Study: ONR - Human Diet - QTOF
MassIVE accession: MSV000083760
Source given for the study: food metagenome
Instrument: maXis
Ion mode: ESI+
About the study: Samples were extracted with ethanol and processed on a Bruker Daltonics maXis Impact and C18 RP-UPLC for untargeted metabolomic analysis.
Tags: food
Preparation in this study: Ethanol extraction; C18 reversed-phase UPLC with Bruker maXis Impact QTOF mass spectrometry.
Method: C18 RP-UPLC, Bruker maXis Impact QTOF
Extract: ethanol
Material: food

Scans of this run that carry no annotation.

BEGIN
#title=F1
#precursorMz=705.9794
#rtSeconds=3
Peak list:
84.9620: 6.1
602.0196: 17.9
644.0102: 100.0
645.0061: 12.6
685.9951: 4.9
705.9841: 42.7
END

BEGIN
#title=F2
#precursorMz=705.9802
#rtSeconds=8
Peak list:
582.0129: 5.4
602.0285: 29.0
644.0125: 100.0
645.0163: 13.4
705.9852: 45.2
END

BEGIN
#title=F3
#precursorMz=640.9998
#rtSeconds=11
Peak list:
602.0248: 100.0
603.0289: 40.6
END

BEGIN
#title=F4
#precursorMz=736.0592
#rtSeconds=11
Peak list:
115.0361: 11.0
131.0027: 16.8
149.0121: 8.4
377.0165: 12.4
602.0113: 5.0
622.0266: 27.8
623.0359: 3.3
644.0103: 100.0
644.1181: 3.1
645.0177: 16.9
END

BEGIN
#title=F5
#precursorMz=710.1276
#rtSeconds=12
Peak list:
72.0817: 66.8
73.0849: 3.3
89.1080: 100.0
90.1093: 5.8
91.1161: 2.8
540.0137: 2.5
562.0063: 2.0
582.0185: 4.3
602.0255: 15.1
603.0332: 3.8
622.0261: 3.7
668.0186: 2.5
669.9996: 2.1
688.0063: 4.7
690.0056: 13.2
691.0024: 4.7
706.0253: 2.5
708.0154: 14.2
END

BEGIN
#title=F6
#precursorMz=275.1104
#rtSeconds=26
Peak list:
85.0289: 4.2
96.0450: 5.2
97.0291: 6.6
98.9707: 5.1
112.9930: 5.7
124.9906: 5.1
126.0551: 5.2
127.0391: 4.4
140.9882: 6.0
143.0000: 6.6
144.1004: 4.7
144.9825: 4.0
156.9795: 5.1
161.0730: 7.2
164.1093: 4.9
164.9858: 7.3
175.1003: 4.0
177.0176: 5.3
182.9966: 13.9
185.0384: 7.4
201.0077: 9.4
212.1273: 6.7
219.0195: 4.9
230.1399: 6.8
256.1141: 4.7
273.0931: 10.1
275.1107: 100.0
END

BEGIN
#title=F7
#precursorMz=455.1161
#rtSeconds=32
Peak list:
127.0403: 7.1
140.0670: 5.7
166.0835: 9.8
167.0303: 2.9
191.0365: 3.1
201.0068: 3.4
203.0531: 3.2
245.0970: 3.9
261.0295: 2.8
272.0612: 3.0
273.0936: 6.4
275.0526: 4.0
276.1133: 3.5
293.0630: 81.1
294.0647: 9.7
311.0707: 4.6
329.0849: 3.7
455.1138: 100.0
END

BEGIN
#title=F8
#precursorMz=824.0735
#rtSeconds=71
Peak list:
145.0497: 1.5
146.0614: 2.4
159.0921: 2.7
188.0704: 37.7
189.0754: 2.1
203.0532: 52.3
204.0558: 3.9
205.0953: 12.5
206.1070: 2.8
249.0613: 4.1
365.1090: 1.5
455.1216: 1.8
540.0185: 2.6
622.0312: 100.0
623.0355: 13.5
624.0294: 1.5
644.0092: 27.2
645.0038: 1.9
END

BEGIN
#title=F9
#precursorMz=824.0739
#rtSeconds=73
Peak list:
146.0610: 1.5
159.0911: 1.6
188.0707: 35.3
189.0756: 3.7
203.0533: 49.5
204.0590: 3.8
205.0973: 18.5
365.1022: 1.4
477.9899: 1.5
621.9529: 1.9
622.0281: 100.0
623.0308: 11.3
624.0437: 1.8
644.0100: 23.1
645.0129: 3.5
END

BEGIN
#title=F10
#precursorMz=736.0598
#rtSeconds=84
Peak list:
82.9798: 5.2
115.0378: 15.4
131.0011: 11.2
149.0120: 5.3
349.1013: 5.7
377.0159: 10.4
455.1027: 6.2
602.0270: 5.1
622.0356: 43.3
623.0306: 6.8
644.0090: 100.0
645.0119: 23.1
END

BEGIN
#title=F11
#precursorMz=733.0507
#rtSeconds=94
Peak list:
115.0358: 13.4
131.0013: 11.9
377.0141: 4.5
602.0237: 5.1
622.0308: 27.6
623.0386: 4.7
644.0099: 100.0
645.0154: 10.3
END

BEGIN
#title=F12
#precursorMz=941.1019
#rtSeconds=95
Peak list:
320.0788: 100.0
321.0811: 11.8
322.0793: 3.7
644.0115: 41.5
645.0155: 5.1
END

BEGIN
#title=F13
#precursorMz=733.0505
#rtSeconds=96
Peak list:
115.0355: 16.7
131.0025: 17.1
149.0130: 7.4
377.0202: 4.5
622.0252: 38.9
623.0387: 9.4
644.0079: 100.0
645.0202: 10.2
END

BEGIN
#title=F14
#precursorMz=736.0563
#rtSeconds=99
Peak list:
115.0363: 8.2
131.0011: 15.4
149.0090: 3.3
377.0150: 9.6
602.0261: 6.2
622.0267: 20.7
623.0347: 6.6
644.0093: 100.0
645.0161: 21.7
END

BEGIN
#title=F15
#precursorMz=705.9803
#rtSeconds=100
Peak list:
582.0240: 6.2
602.0224: 27.8
622.0247: 8.3
644.0108: 100.0
645.0127: 11.4
685.9809: 5.2
705.9813: 25.6
END

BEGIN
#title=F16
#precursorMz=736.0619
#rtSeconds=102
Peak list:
115.0367: 17.7
131.0034: 14.3
149.0119: 4.9
167.0241: 4.9
376.7086: 3.4
377.0162: 19.9
540.0018: 3.7
622.0327: 44.2
623.0407: 6.3
644.0093: 100.0
645.0150: 16.8
END

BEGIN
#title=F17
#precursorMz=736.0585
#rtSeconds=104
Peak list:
112.9892: 4.7
115.0371: 10.2
131.0005: 11.5
149.0118: 10.7
167.0214: 5.2
377.0227: 8.6
602.0343: 4.0
622.0299: 27.3
623.0410: 5.0
644.0101: 100.0
645.0080: 14.9
END

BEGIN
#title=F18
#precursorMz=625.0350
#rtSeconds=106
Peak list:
331.9539: 1.2
393.9704: 2.2
413.9767: 1.5
415.9724: 1.5
455.9880: 2.0
475.9935: 2.4
477.9890: 3.9
540.0064: 10.5
541.0092: 1.5
558.0168: 3.3
622.0286: 100.0
623.0313: 18.1
END

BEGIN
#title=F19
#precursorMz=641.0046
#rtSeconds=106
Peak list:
602.0247: 100.0
622.0139: 42.8
END

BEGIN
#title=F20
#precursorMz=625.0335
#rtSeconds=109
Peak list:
331.9546: 1.4
393.9711: 2.4
413.9779: 1.5
415.9721: 1.5
455.9875: 1.9
475.9936: 2.3
477.9894: 4.1
540.0064: 11.5
541.0093: 1.5
558.0158: 4.0
622.0289: 100.0
623.0317: 17.5
END

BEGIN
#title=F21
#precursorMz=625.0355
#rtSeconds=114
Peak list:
331.9539: 1.2
393.9706: 2.5
413.9785: 1.6
415.9726: 1.7
455.9871: 2.2
475.9941: 2.4
477.9896: 4.6
540.0059: 11.2
541.0081: 1.5
558.0160: 3.9
622.0283: 100.0
623.0311: 17.2
END

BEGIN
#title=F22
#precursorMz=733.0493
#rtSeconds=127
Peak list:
115.0349: 4.8
131.0007: 27.9
149.0108: 8.5
377.0182: 14.2
602.0266: 4.0
603.0350: 3.9
622.0316: 30.3
644.0103: 100.0
645.0133: 13.4
END

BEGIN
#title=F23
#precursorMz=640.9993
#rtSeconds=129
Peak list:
602.0237: 100.0
END

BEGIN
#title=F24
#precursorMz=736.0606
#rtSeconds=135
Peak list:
112.9931: 4.9
115.0378: 12.1
131.0016: 22.8
149.0124: 14.9
373.1932: 3.9
377.0163: 20.3
602.0268: 8.8
622.0263: 40.2
623.0284: 9.5
644.0101: 100.0
645.0116: 18.7
END

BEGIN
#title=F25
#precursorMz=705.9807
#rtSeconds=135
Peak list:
602.0245: 22.7
622.0336: 7.9
644.0074: 100.0
645.0120: 17.8
685.9719: 5.4
705.9797: 35.0
END

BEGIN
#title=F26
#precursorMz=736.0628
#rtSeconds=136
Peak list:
115.0352: 20.0
131.0031: 12.7
149.0111: 15.5
167.0234: 11.1
377.0208: 12.4
622.0260: 56.8
623.0269: 7.7
644.0079: 100.0
645.0143: 22.8
END

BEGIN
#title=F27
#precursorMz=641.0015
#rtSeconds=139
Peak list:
602.0260: 100.0
END

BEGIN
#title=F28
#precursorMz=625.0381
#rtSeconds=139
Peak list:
331.9542: 1.2
393.9706: 2.7
413.9777: 1.4
415.9726: 1.7
455.9878: 2.1
475.9939: 2.6
477.9895: 4.8
540.0063: 11.3
541.0094: 1.5
558.0168: 3.8
622.0289: 100.0
623.0322: 17.4
END

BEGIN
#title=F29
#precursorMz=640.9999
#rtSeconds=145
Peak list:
602.0220: 100.0
END

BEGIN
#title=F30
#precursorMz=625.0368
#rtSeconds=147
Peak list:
331.9536: 1.2
351.9592: 1.1
393.9705: 2.4
413.9798: 1.8
415.9725: 1.6
455.9874: 2.1
475.9937: 2.2
477.9894: 4.5
540.0057: 11.4
541.0097: 1.7
558.0178: 3.5
622.0286: 100.0
623.0316: 17.7
END

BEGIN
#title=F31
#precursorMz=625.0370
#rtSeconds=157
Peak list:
331.9538: 1.2
393.9710: 2.6
413.9775: 1.5
415.9735: 1.5
455.9884: 2.2
475.9944: 2.3
477.9903: 4.5
540.0057: 11.5
541.0087: 1.6
558.0170: 3.7
622.0287: 100.0
623.0316: 17.3
END

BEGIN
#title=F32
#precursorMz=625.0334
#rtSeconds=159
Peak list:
331.9540: 1.2
393.9712: 2.4
413.9764: 1.5
415.9720: 1.6
455.9873: 2.1
475.9930: 2.4
477.9895: 4.3
540.0060: 10.5
541.0080: 1.3
558.0172: 3.5
622.0286: 100.0
623.0314: 17.8
END

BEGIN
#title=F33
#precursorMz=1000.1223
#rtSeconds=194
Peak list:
185.0419: 11.0
217.0457: 3.0
235.0562: 1.4
379.1003: 100.0
380.1024: 17.1
381.1063: 3.2
END

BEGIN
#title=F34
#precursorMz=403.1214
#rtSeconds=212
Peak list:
164.0703: 8.7
177.0543: 7.7
227.0534: 7.1
317.1212: 46.8
318.1243: 10.7
359.1300: 100.0
360.1336: 12.5
393.9718: 5.5
403.1232: 66.6
END

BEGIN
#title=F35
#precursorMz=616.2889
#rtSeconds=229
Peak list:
163.0378: 6.3
204.1016: 5.4
269.9351: 4.8
287.9459: 7.5
289.9436: 6.5
291.1215: 6.6
291.9386: 7.0
309.9543: 5.6
331.0963: 5.6
331.9551: 9.2
333.9516: 9.8
351.9611: 7.6
353.9499: 5.4
371.9658: 6.5
373.9657: 7.5
391.9759: 5.0
393.9697: 28.6
413.9760: 17.8
415.9706: 14.1
437.2042: 11.8
453.1760: 17.7
454.1707: 5.3
455.9875: 17.3
457.9849: 7.7
475.9939: 23.9
477.9909: 39.4
540.0048: 100.0
558.0146: 32.5
END

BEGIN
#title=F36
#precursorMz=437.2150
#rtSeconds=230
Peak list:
70.0656: 3.5
86.0959: 3.0
120.0824: 3.5
129.1020: 4.3
292.2051: 3.8
435.2045: 2.8
437.2137: 100.0
END

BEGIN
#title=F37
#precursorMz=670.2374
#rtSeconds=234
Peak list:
85.0285: 1.4
127.0378: 2.3
161.0611: 1.6
185.0401: 2.4
185.0947: 1.3
203.0527: 100.0
204.0587: 3.8
312.0529: 1.3
345.1547: 1.5
397.1577: 1.9
415.1723: 6.6
425.1925: 4.8
449.1966: 21.0
450.1947: 1.9
467.2061: 2.6
471.2081: 2.3
493.1840: 33.2
494.1875: 7.9
511.1952: 16.0
512.2039: 3.0
563.1757: 1.8
587.1763: 1.9
611.2422: 2.9
622.0273: 27.1
623.0298: 6.7
629.2588: 20.9
630.2599: 6.3
655.2253: 1.3
END

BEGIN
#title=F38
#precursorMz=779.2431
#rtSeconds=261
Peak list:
98.9747: 5.5
158.9967: 29.2
177.0063: 9.4
331.0807: 9.0
435.1600: 4.9
449.1657: 34.0
450.1669: 7.8
467.1743: 61.1
468.1804: 10.8
483.2119: 5.6
485.1824: 76.6
486.1887: 29.0
487.1944: 4.9
509.1872: 6.5
527.1972: 12.8
528.2046: 6.0
571.1892: 6.6
587.2024: 6.0
589.1966: 8.9
613.1937: 50.2
614.1992: 22.1
615.1946: 6.5
631.2075: 100.0
632.2096: 30.9
633.2081: 11.9
689.2488: 11.2
690.2382: 6.0
751.2448: 9.5
END

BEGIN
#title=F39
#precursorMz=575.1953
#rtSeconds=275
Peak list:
159.0673: 4.7
185.0412: 5.2
216.1211: 5.4
225.1118: 2.9
309.0949: 2.1
309.1347: 2.3
311.0728: 1.7
360.1620: 3.7
369.1534: 10.6
370.1565: 5.2
371.0953: 3.4
371.1533: 1.9
387.1590: 6.0
415.0777: 3.1
429.1706: 6.1
469.2032: 23.4
470.2067: 6.9
471.1815: 8.6
472.1857: 4.4
489.1917: 13.4
490.2051: 4.5
513.1931: 4.0
515.1757: 2.7
531.2059: 71.7
532.2084: 24.8
533.2088: 3.9
572.0356: 2.0
575.1953: 100.0
END

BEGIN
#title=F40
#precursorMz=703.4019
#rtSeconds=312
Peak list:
150.0972: 4.7
151.0745: 5.8
162.0910: 4.4
226.9534: 7.0
255.1792: 4.7
342.2477: 8.5
344.2582: 5.3
439.2949: 31.5
440.2968: 17.1
451.2956: 27.1
452.2949: 7.5
457.3055: 100.0
458.3099: 21.9
469.3059: 28.0
470.3112: 5.4
487.3156: 54.6
488.3174: 15.2
505.3262: 27.1
506.3240: 6.8
523.3400: 18.5
524.3452: 10.4
644.0046: 27.2
649.3689: 4.9
667.3776: 25.3
668.3853: 8.1
685.3898: 30.7
686.4059: 10.7
703.3989: 28.4
END

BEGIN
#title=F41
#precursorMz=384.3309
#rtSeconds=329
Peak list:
70.0670: 2.6
72.0819: 17.7
81.0709: 8.6
91.0532: 6.1
93.0689: 5.2
95.0869: 7.0
98.0603: 3.8
107.0851: 6.6
109.1020: 4.1
119.0863: 4.6
121.1016: 4.6
123.1167: 2.3
133.1031: 4.4
137.1315: 3.3
147.1187: 5.5
149.1328: 2.3
161.1320: 3.6
231.2119: 4.2
249.2222: 3.0
278.2470: 2.3
330.2784: 6.6
331.2905: 2.8
348.2902: 100.0
349.2945: 26.1
350.2965: 3.6
365.3158: 38.8
366.3188: 18.5
367.3237: 2.6
END

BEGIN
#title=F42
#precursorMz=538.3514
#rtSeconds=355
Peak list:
104.1082: 26.5
105.1097: 3.9
124.9992: 7.5
140.0670: 3.6
184.0734: 100.0
200.9550: 3.3
500.3128: 3.3
518.3322: 9.1
520.3240: 4.0
536.3301: 3.7
538.3480: 12.8
END

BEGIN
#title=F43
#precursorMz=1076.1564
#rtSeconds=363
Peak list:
411.2679: 7.6
425.0824: 3.6
440.1061: 12.2
455.0676: 3.1
455.1319: 100.0
456.1342: 21.3
457.1292: 3.9
END

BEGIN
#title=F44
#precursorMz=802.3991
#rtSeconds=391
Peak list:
122.0593: 7.3
140.0703: 7.7
152.0701: 17.7
170.0794: 3.5
188.0912: 5.9
206.1017: 2.6
220.0371: 12.5
294.0749: 6.9
337.2740: 100.0
338.2772: 22.0
350.1411: 5.8
478.2969: 4.7
479.2979: 2.5
538.2921: 19.2
539.2972: 8.2
540.2994: 3.0
556.3030: 97.5
557.3073: 31.1
558.3057: 7.5
568.3015: 3.4
586.3122: 17.3
587.3142: 5.8
604.3243: 12.7
605.3234: 3.4
622.3331: 3.4
766.3748: 7.1
784.3828: 3.8
802.3902: 4.1
END

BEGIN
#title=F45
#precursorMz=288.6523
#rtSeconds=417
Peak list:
86.0978: 14.9
104.1080: 10.0
112.9908: 19.4
118.9209: 14.9
125.0004: 65.3
131.0010: 9.0
136.9358: 6.4
139.0307: 7.6
162.9474: 20.6
166.0632: 7.2
172.9520: 9.8
180.9568: 12.5
181.0262: 23.1
184.0739: 100.0
185.0774: 8.5
192.9558: 7.3
198.9693: 13.4
215.0972: 5.6
216.9808: 6.4
240.0286: 6.7
240.1000: 50.8
241.0995: 6.2
286.3095: 5.8
END

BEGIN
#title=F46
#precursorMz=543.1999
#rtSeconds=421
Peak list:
104.1075: 4.6
123.0802: 2.8
146.9819: 9.3
212.0427: 7.7
283.0933: 59.2
284.0967: 7.1
337.2737: 8.1
455.1874: 3.0
473.1996: 5.2
483.2466: 32.2
484.2550: 10.2
543.1985: 100.0
END

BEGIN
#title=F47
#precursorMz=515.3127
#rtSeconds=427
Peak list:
86.0967: 10.0
95.0855: 4.2
104.1081: 48.7
124.9994: 3.0
146.9826: 15.5
184.0731: 27.2
193.0835: 2.9
313.2754: 24.7
314.2856: 2.9
459.2477: 100.0
460.2504: 17.2
END

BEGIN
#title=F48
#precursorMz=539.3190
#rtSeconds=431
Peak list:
146.9808: 3.9
226.9447: 3.4
313.2720: 3.5
341.2088: 3.9
443.1692: 5.5
483.2472: 10.9
485.2655: 4.1
521.4490: 3.1
539.3182: 100.0
END

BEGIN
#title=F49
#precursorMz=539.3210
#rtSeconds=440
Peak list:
483.2383: 5.9
485.2698: 5.4
537.3386: 100.0
539.3204: 25.7
END

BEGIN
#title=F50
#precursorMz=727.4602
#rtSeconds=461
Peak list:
467.3795: 5.4
727.4572: 100.0
END

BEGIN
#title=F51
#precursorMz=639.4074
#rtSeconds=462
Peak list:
639.3303: 2.4
639.4070: 100.0
END
